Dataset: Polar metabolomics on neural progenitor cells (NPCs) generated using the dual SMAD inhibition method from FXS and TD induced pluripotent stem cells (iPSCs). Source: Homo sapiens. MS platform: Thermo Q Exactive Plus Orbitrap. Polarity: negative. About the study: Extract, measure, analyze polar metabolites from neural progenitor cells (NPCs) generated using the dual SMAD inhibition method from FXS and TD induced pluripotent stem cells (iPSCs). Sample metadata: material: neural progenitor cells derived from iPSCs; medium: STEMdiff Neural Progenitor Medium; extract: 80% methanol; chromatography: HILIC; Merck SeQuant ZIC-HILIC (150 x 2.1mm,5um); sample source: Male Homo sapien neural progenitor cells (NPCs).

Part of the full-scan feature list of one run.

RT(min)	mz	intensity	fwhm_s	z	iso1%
3.79	297.153	1.9e5	106	-	-
3.81	162.959	2.2e5	50	-	-
3.81	192.041	1.2e5	16	-	-
3.86	117.020	3.9e5	7	-	-
3.86	106.044	2.2e5	9	-	-
3.86	146.046	2.0e5	26	-	-
3.86	190.061	2.0e5	26	-	-
3.86	119.043	1.9e5	16	-	-
3.86	195.067	1.6e5	10	-	-
3.86	107.060	1.5e5	30	-	-
3.86	80.010	1.5e5	46	-	-
3.86	216.052	1.5e5	16	-	-
3.86	186.041	1.5e5	16	-	-
3.86	166.050	1.3e5	13	-	-
3.86	204.052	1.3e5	14	-	-
3.86	126.055	1.2e5	37	-	-
3.86	215.057	1.2e5	10	-	-
3.86	129.045	1.2e5	6	-	-
3.93	134.046	2.0e5	7	-	-
3.93	252.088	1.6e5	20	-	-
3.96	136.990	1.6e5	14	-	-
3.98	85.039	1.6e5	44	-	-
3.98	132.029	1.5e5	10	-	-
4.01	76.003	5.1e5	10	-	-
4.01	76.987	3.2e5	14	-	-
4.03	162.022	7.7e5	17	-	-
4.03	192.033	5.9e5	19	-	-
4.05	115.002	2.3e5	24	-	-
4.05	276.932	1.3e5	62	-	-
4.10	213.089	8.8e5	10	-	-
4.10	133.040	8.5e5	11	-	-
4.10	117.020	5.9e5	6	-	-
4.10	228.089	5.5e5	5	-	-
4.10	156.056	5.3e5	11	-	-
4.10	174.066	5.2e5	11	-	-
4.10	204.088	4.7e5	10	-	-
4.10	243.100	4.0e5	6	-	-
4.10	169.051	3.9e5	11	-	-
4.10	230.104	3.8e5	5	-	-
4.10	239.105	3.8e5	9	-	-
4.10	211.073	3.6e5	10	-	-
4.10	143.035	3.3e5	7	-	-
4.10	201.088	3.3e5	11	-	-
4.10	242.105	3.1e5	5	-	-
4.10	218.068	3.1e5	9	-	-
4.10	182.046	3.0e5	9	-	-
4.10	255.100	2.9e5	6	1	5
4.10	100.998	2.9e5	7	-	-
4.10	227.105	2.7e5	5	-	-
4.10	224.094	2.5e5	5	-	-
4.10	223.073	2.4e5	6	-	-
4.10	115.029	2.4e5	10	-	-
4.10	132.039	2.4e5	9	-	-
4.10	244.084	2.3e5	4	-	-
4.10	215.093	2.3e5	11	-	-
4.10	172.070	2.3e5	28	-	-
4.10	118.003	2.1e5	6	-	-
4.10	206.068	2.1e5	9	-	-
4.10	257.116	2.1e5	6	1	5
4.10	180.041	2.1e5	10	-	-
4.10	144.019	2.1e5	9	-	-
4.10	146.046	1.9e5	7	-	-
4.10	119.043	1.9e5	10	-	-
4.10	178.072	1.8e5	7	-	-
4.10	187.081	1.7e5	7	-	-
4.10	131.043	1.7e5	11	-	-
4.10	216.052	1.7e5	9	-	-
4.10	164.065	1.7e5	7	-	-
4.10	186.041	1.7e5	7	-	-
4.10	149.071	1.6e5	9	-	-
4.10	217.084	1.6e5	9	-	-
4.10	174.041	1.6e5	7	-	-
4.10	85.003	1.5e5	9	-	-
4.10	170.071	1.5e5	6	-	-
4.10	131.060	1.5e5	10	-	-
4.10	119.048	1.5e5	9	-	-
4.10	188.082	1.5e5	6	-	-
4.10	164.057	1.5e5	11	-	-
4.10	226.084	1.4e5	6	-	-
4.10	127.014	1.4e5	6	-	-
4.10	204.052	1.4e5	7	-	-
4.10	199.098	1.4e5	40	-	-
4.10	181.051	1.3e5	6	-	-
4.10	154.025	1.3e5	6	-	-
4.10	163.025	1.3e5	16	-	-
4.10	163.069	1.3e5	9	-	-
4.10	201.041	1.3e5	20	-	-
4.10	254.116	1.2e5	4	-	-
4.10	175.025	1.2e5	10	-	-
4.10	181.072	1.2e5	6	-	-
4.10	195.067	1.2e5	10	-	-
4.10	190.081	1.2e5	9	-	-
4.12	115.014	4.0e5	6	-	-
4.12	241.084	3.3e5	6	-	-
4.12	108.032	2.1e5	38	-	-
4.12	160.070	2.0e5	6	-	-
4.12	109.003	2.0e5	7	-	-
4.12	168.040	1.7e5	7	-	-
4.12	197.057	1.7e5	6	-	-
4.12	189.089	1.5e5	7	-	-
